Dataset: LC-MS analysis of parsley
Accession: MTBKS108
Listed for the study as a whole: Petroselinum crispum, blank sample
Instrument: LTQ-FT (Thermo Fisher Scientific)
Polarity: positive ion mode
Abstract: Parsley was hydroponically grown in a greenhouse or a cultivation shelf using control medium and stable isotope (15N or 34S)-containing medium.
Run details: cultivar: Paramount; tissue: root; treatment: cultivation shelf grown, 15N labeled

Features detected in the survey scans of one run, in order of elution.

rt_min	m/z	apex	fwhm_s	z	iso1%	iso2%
20.82	820.273	1.9e4	16	2	91	-
20.82	479.643	1.5e4	19	-	-	-
20.82	423.108	1.2e4	50	-	-	-
20.91	719.236	1.2e5	119	1	29	14
20.91	619.141	7.7e4	19	1	25	-
20.91	480.143	7.2e4	19	2	39	-
20.91	650.211	5.1e4	19	2	55	-
20.91	618.147	1.5e4	16	-	-	-
20.91	1059.376	1.3e4	36	-	-	-
20.98	705.236	2.4e4	34	1	31	-
20.98	394.055	1.8e4	42	-	-	-
20.98	538.172	1.4e4	87	-	-	-
20.98	207.099	1.2e4	14	-	-	-
21.04	734.192	2.2e4	40	-	-	-
21.04	395.062	1.6e4	106	-	-	-
21.04	381.085	1.3e4	22	-	-	-
21.04	368.104	1.1e4	33	-	-	-
21.18	702.287	1.1e4	36	-	-	-
21.22	743.295	1.3e5	21	1	30	-
21.22	403.157	1.2e5	21	1	16	-
21.22	742.296	1.1e5	26	-	-	-
21.22	339.092	5.8e4	21	-	-	-
21.22	763.226	5.1e4	26	-	-	-
21.22	321.081	3.3e4	21	-	-	-
21.22	423.088	3.3e4	21	-	-	-
21.22	787.287	2.8e4	13	-	-	-
21.22	517.223	2.3e4	11	-	-	-
21.22	593.230	1.4e4	21	-	-	-
21.22	430.191	1.3e4	18	-	-	-
21.22	524.096	1.3e4	34	-	-	-
21.22	769.260	1.2e4	13	-	-	-
21.28	402.160	1.2e5	26	-	-	-
21.28	747.251	3.8e4	21	-	-	-
21.28	172.073	1.7e4	27	-	-	-
21.28	673.217	1.7e4	49	-	-	-
21.28	519.211	1.2e4	33	-	-	-
21.37	261.086	1.4e5	21	1	9	18
21.37	561.197	2.2e4	33	-	-	-
21.37	614.738	2.1e4	25	-	-	-
21.37	560.321	1.7e4	45	-	-	-
21.37	1120.622	1.6e4	46	-	-	-
21.37	522.093	1.5e4	22	-	-	-
21.37	677.019	1.4e4	38	-	-	-
21.44	379.099	1.5e5	109	1	15	-
21.44	227.125	2.8e4	24	-	-	-
21.44	293.100	2.2e4	22	-	-	-
21.44	600.147	1.9e4	19	-	-	-
21.44	470.185	1.8e4	31	-	-	-
21.44	747.090	1.3e4	90	-	-	-
21.44	254.160	1.3e4	21	-	-	-
21.44	575.201	1.2e4	22	-	-	-
21.52	363.126	6.1e4	107	1	17	-
21.52	470.107	4.8e4	24	-	-	-
21.52	417.196	4.8e4	24	-	-	-
21.52	510.177	3.8e4	22	2	34	-
21.52	441.155	3.5e4	19	-	-	-
21.52	471.118	3.1e4	22	-	-	-
21.52	259.081	2.7e4	112	-	-	-
21.52	226.128	2.6e4	19	-	-	-
21.52	209.102	2.5e4	26	-	-	-
21.52	726.337	2.5e4	61	-	-	-
21.52	935.192	2.5e4	47	-	-	-
21.52	592.048	2.1e4	17	-	-	-
21.52	670.104	2.1e4	15	-	-	-
21.52	406.129	2.0e4	28	-	-	-
21.52	549.239	1.8e4	34	-	-	-
21.52	340.108	1.6e4	21	-	-	-
21.52	959.682	1.4e4	43	-	-	-
21.52	525.104	1.1e4	37	-	-	-
21.59	295.102	6.5e4	107	1	14	-
21.59	573.196	3.1e4	35	-	-	-
21.59	602.150	2.9e4	43	-	-	-
21.59	934.188	2.1e4	63	-	-	-
21.59	576.200	1.8e4	21	-	-	-
21.59	459.219	1.4e4	106	-	-	-
21.59	325.113	1.2e4	15	-	-	-
21.65	381.091	1.3e4	41	-	-	-
21.69	703.261	7.9e4	130	1	31	-
21.80	347.082	2.1e4	32	-	-	-
21.85	594.051	1.9e4	52	-	-	-
21.85	513.155	1.9e4	24	-	-	-
21.91	394.055	2.0e4	66	-	-	-
22.05	441.068	2.1e4	68	-	-	-
22.11	547.213	1.4e4	59	-	-	-
22.11	1059.366	1.3e4	48	-	-	-
22.16	546.215	1.5e4	68	-	-	-
22.26	614.291	1.5e4	30	-	-	-
22.35	567.145	1.4e4	61	-	-	-
22.40	813.373	1.2e4	63	-	-	-
22.70	383.102	1.1e4	19	-	-	-
22.85	360.153	1.8e4	75	-	-	-
22.85	513.089	1.5e4	50	-	-	-
22.96	537.178	2.3e4	16	-	-	-
23.05	423.108	2.3e4	97	-	-	-
23.17	391.136	1.8e4	26	-	-	-
23.17	231.148	1.2e4	75	-	-	-
23.29	388.182	1.7e4	19	-	-	-
23.55	962.243	1.4e4	45	-	-	-
23.65	475.214	5.7e4	28	-	-	-
23.65	523.375	2.0e4	28	-	-	-
